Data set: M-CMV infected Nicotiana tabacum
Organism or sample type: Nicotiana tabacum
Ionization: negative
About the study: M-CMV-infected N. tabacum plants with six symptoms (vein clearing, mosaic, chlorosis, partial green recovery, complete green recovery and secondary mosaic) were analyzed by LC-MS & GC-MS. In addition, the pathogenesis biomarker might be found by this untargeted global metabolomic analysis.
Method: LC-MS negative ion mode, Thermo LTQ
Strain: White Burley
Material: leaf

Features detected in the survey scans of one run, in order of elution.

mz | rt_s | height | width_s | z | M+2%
322.3 | 144 | 8.3e2 | 2 | - | -
321.1 | 145 | 1.5e3 | 4 | - | -
333.2 | 145 | 1.0e3 | 3 | - | -
315.2 | 145 | 8.5e2 | 4 | - | -
278.5 | 145 | 7.6e2 | 8 | - | -
236.6 | 146 | 3.3e3 | 8 | - | -
359.1 | 146 | 1.1e3 | 4 | - | -
432.9 | 146 | 8.3e2 | 5 | - | -
441.4 | 146 | 1.4e3 | 3 | 1 | -
232.0 | 146 | 9.9e2 | 3 | - | -
593.4 | 146 | 7.7e2 | 4 | - | -
399.4 | 147 | 1.1e3 | 4 | - | -
436.3 | 147 | 8.5e2 | 8 | - | -
469.2 | 147 | 8.2e2 | 4 | - | -
221.1 | 147 | 1.2e3 | 5 | - | -
486.2 | 147 | 1.2e3 | 3 | - | -
307.2 | 147 | 1.1e3 | 3 | - | -
819.1 | 148 | 2.7e3 | 2 | 1 | -
222.2 | 148 | 2.5e3 | 5 | - | -
344.2 | 148 | 2.2e3 | 2 | - | -
403.2 | 148 | 1.2e3 | 3 | - | -
619.3 | 148 | 1.2e3 | 1 | - | -
581.3 | 148 | 9.5e2 | 1 | - | -
487.4 | 148 | 7.5e2 | 4 | - | -
718.5 | 148 | 1.4e3 | 3 | - | -
192.1 | 148 | 1.2e3 | 11 | - | -
393.3 | 148 | 7.9e2 | 7 | - | -
398.5 | 149 | 1.6e3 | 2 | - | -
366.9 | 149 | 1.4e3 | 6 | - | -
533.3 | 149 | 1.1e3 | 2 | - | -
443.3 | 149 | 7.3e2 | 3 | - | -
397.2 | 149 | 2.6e3 | 3 | - | -
509.3 | 149 | 2.0e3 | 2 | 1 | 28
235.0 | 149 | 1.9e3 | 2 | - | -
236.3 | 149 | 1.6e3 | 3 | - | -
361.2 | 149 | 1.3e3 | 4 | - | -
705.9 | 149 | 1.2e3 | 3 | - | -
537.1 | 149 | 1.2e3 | 4 | - | -
553.1 | 149 | 9.0e2 | 4 | - | -
471.3 | 149 | 8.0e2 | 8 | - | -
